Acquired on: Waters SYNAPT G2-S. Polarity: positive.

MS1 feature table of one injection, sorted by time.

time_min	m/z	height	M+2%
4.86	209.927	4.4e2	-
4.86	168.955	1.9e2	-
4.86	167.916	1.9e2	-
4.86	392.816	1.5e2	-
4.86	195.931	1.1e2	-
4.86	295.835	9.6e1	-
4.86	133.928	8.7e1	-
4.86	96.972	8.1e1	-
4.87	136.062	2.3e2	-
4.87	140.959	1.3e2	-
4.87	98.971	1.3e2	-
4.87	624.634	1.2e2	-
4.87	348.067	7.7e1	-
4.88	118.086	2.6e2	-
4.88	138.989	1.8e2	-
4.88	122.060	1.1e2	-
4.88	269.908	9.4e1	-
4.90	104.009	4.3e2	-
4.90	102.013	4.0e2	-
4.90	102.955	1.1e2	-
4.91	103.955	1.5e2	-
4.91	93.975	1.3e2	-
4.91	214.896	9.2e1	-
4.91	279.863	1.8e2	-
4.91	199.181	1.8e2	-
4.91	141.938	9.7e1	-
4.91	140.996	8.8e1	-
4.92	177.126	7.6e1	-
4.93	195.121	1.9e2	-
4.93	179.062	1.5e2	-
4.93	217.861	1.4e2	-
4.93	92.966	1.3e2	-
4.93	109.969	1.2e2	-
4.93	201.867	8.7e1	-
4.94	141.984	3.9e2	-
4.94	170.977	1.9e2	-
4.94	247.890	1.5e2	-
4.94	218.928	1.5e2	-
4.94	189.936	1.5e2	-
4.94	245.893	1.1e2	-
4.94	162.054	1.0e2	-
4.94	177.945	9.4e1	-
4.94	171.927	8.4e1	-
4.94	189.023	8.0e1	-
4.95	131.930	1.8e2	-
4.95	135.991	1.4e2	-
4.95	187.094	1.2e2	-
4.95	235.025	1.1e2	-
4.95	128.081	8.8e1	-
4.96	94.965	3.0e2	-
4.96	156.962	1.4e2	-
4.96	223.905	1.0e2	-
4.96	309.936	2.0e2	-
4.96	167.916	1.5e2	-
4.96	429.244	1.1e2	-
4.97	214.918	2.9e2	-
4.97	209.931	1.8e2	-
4.97	188.938	1.3e2	-
4.97	136.074	9.8e1	-
4.98	236.937	2.8e2	-
4.98	250.953	1.4e2	-
4.98	218.864	1.3e2	-
4.98	140.993	1.1e2	-
5.00	140.068	1.9e2	-
5.00	187.125	1.2e2	-
5.00	161.095	1.1e2	-
5.00	130.065	1.1e2	-
5.01	243.056	4.4e2	-
5.01	136.930	3.9e2	-
5.01	117.935	1.8e2	-
5.01	130.007	1.5e2	-
5.01	140.960	1.2e2	-
5.01	132.004	1.0e2	-
5.02	177.126	1.2e2	-
5.02	111.092	1.2e2	-
5.02	138.963	1.0e2	-
5.05	258.885	3.9e2	-
5.05	116.975	3.3e2	-
5.05	246.861	2.7e2	-
5.05	428.033	1.6e2	-
5.05	122.060	1.4e2	-
5.05	189.019	1.4e2	-
5.05	155.974	1.1e2	-
5.06	511.114	2.4e2	-
5.06	98.984	2.2e2	-
5.06	184.990	1.1e2	-
5.07	228.083	2.5e2	-
5.07	168.955	1.3e2	-
5.07	96.972	1.2e2	-
5.07	98.986	1.1e2	-
5.07	392.815	8.9e1	-
5.07	55.935	6.5e1	-
5.08	229.078	1.9e2	-
5.08	269.911	1.3e2	-
5.08	156.889	1.2e2	-
5.08	134.941	1.1e2	-
5.08	219.897	1.1e2	-
5.08	101.940	1.0e2	-
5.08	185.886	8.7e1	-
5.09	142.966	3.6e2	-
